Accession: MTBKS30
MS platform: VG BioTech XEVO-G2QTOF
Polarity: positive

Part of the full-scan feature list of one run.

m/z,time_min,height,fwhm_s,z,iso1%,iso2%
142.962,14.21,3.5e2,6,-,-,-
96.960,14.21,1.6e2,8,-,-,-
161.967,14.21,1.3e2,2,-,-,-
142.957,14.21,2.4e2,5,-,-,-
223.064,14.21,1.3e2,7,-,-,-
117.929,14.21,1.3e2,3,-,-,-
147.934,14.22,1.7e2,3,-,-,-
186.977,14.22,1.5e2,4,-,-,-
136.957,14.22,1.3e2,7,-,-,-
184.983,14.23,2.6e2,3,-,-,-
154.966,14.27,1.8e2,6,-,-,-
156.965,14.28,1.7e2,4,-,-,-
116.947,14.28,1.4e2,2,-,-,-
202.945,14.28,1.4e2,3,-,-,-
145.929,14.28,4.8e2,4,-,-,-
97.969,14.28,2.6e2,2,-,-,-
164.946,14.29,1.4e2,5,-,-,-
163.940,14.29,5.3e2,8,-,-,-
187.959,14.29,1.6e2,2,-,-,-
89.937,14.30,1.4e2,2,-,-,-
158.002,14.30,3.1e2,5,-,-,-
107.951,14.32,3.7e2,4,-,-,-
142.961,14.33,2.6e2,2,-,-,-
130.010,14.33,1.5e2,2,-,-,-
89.940,14.33,1.4e2,3,1,14,-
184.986,14.34,2.8e2,14,-,-,-
156.965,14.35,2.5e2,2,-,-,-
146.935,14.37,2.6e2,6,-,-,-
136.953,14.37,2.3e2,2,-,-,-
118.944,14.38,4.5e2,5,1,12,-
145.953,14.38,1.6e2,3,-,-,-
140.996,14.38,1.4e2,3,-,-,-
107.953,14.41,1.3e2,3,-,-,-
159.967,14.42,3.7e2,7,-,-,-
131.927,14.43,1.4e2,2,-,-,-
139.962,14.45,3.1e2,3,-,-,-
133.949,14.45,1.5e2,4,-,-,-
158.006,14.46,3.0e2,5,-,-,-
130.012,14.46,1.3e2,2,-,-,-
263.862,14.46,1.3e2,3,-,-,-
107.946,14.46,1.3e2,2,-,-,-
158.002,14.47,3.3e2,8,-,-,-
182.962,14.47,1.6e2,4,-,-,-
130.007,14.47,1.6e2,8,-,-,-
156.967,14.48,2.3e2,9,-,-,-
159.965,14.49,5.2e2,4,-,-,-
171.994,14.49,1.8e2,1,-,-,-
149.931,14.49,1.3e2,3,-,-,-
89.941,14.50,1.9e2,2,-,-,-
106.986,14.50,1.5e2,2,-,-,-
146.938,14.51,1.9e2,9,-,-,-
187.960,14.51,1.5e2,3,-,-,-
153.125,14.51,1.3e2,5,-,-,-
145.929,14.52,3.6e2,16,-,-,-
106.991,14.52,1.9e2,2,-,-,-
100.933,14.52,1.6e2,1,-,-,-
223.061,14.53,1.6e2,3,-,-,-
107.946,14.53,2.2e2,3,-,-,-
146.933,14.53,1.8e2,6,-,-,-
131.928,14.53,1.3e2,3,-,-,-
184.981,14.57,2.8e2,4,-,-,-
140.994,14.58,1.4e2,5,-,-,-
139.963,14.58,3.0e2,9,-,-,-
145.957,14.58,1.8e2,2,-,-,-
136.954,14.58,1.7e2,4,1,13,-
164.946,14.58,1.4e2,1,-,-,-
154.965,14.59,1.5e2,7,-,-,-
182.959,14.59,1.5e2,5,-,-,-
158.004,14.59,2.8e2,2,-,-,-
184.957,14.59,1.5e2,2,-,-,-
89.938,14.61,1.3e2,2,-,-,-
97.968,14.61,2.7e2,7,-,-,-
187.962,14.61,2.2e2,2,-,-,-
130.008,14.62,2.9e2,2,-,-,-
161.972,14.62,1.5e2,4,-,-,-
182.962,14.62,1.5e2,2,-,-,-
136.951,14.63,2.0e2,2,-,-,-
153.129,14.63,1.7e2,2,-,-,-
241.884,14.66,1.4e2,6,-,-,-
100.929,14.66,1.3e2,4,-,-,-
142.962,14.66,2.8e2,2,-,-,-
159.971,14.66,2.7e2,6,-,-,-
149.931,14.66,1.4e2,5,-,-,-
107.950,14.67,2.9e2,11,-,-,-
158.000,14.67,2.2e2,4,-,-,-
184.991,14.68,1.5e2,4,-,-,-
161.970,14.69,2.2e2,3,-,-,-
96.961,14.71,3.1e2,4,-,-,-
146.937,14.71,2.1e2,3,-,-,-
139.963,14.73,2.5e2,20,-,-,-
184.988,14.73,2.2e2,4,-,-,-
182.979,14.73,1.6e2,2,-,-,-
154.967,14.73,1.3e2,11,-,-,-
136.952,14.74,2.3e2,1,-,-,-
184.985,14.76,2.5e2,3,-,-,-
147.930,14.76,1.4e2,3,-,-,-
159.964,14.76,3.6e2,4,-,-,-
146.936,14.77,1.3e2,2,-,-,-
145.955,14.77,1.8e2,2,-,-,-
156.967,14.78,1.3e2,3,-,-,-
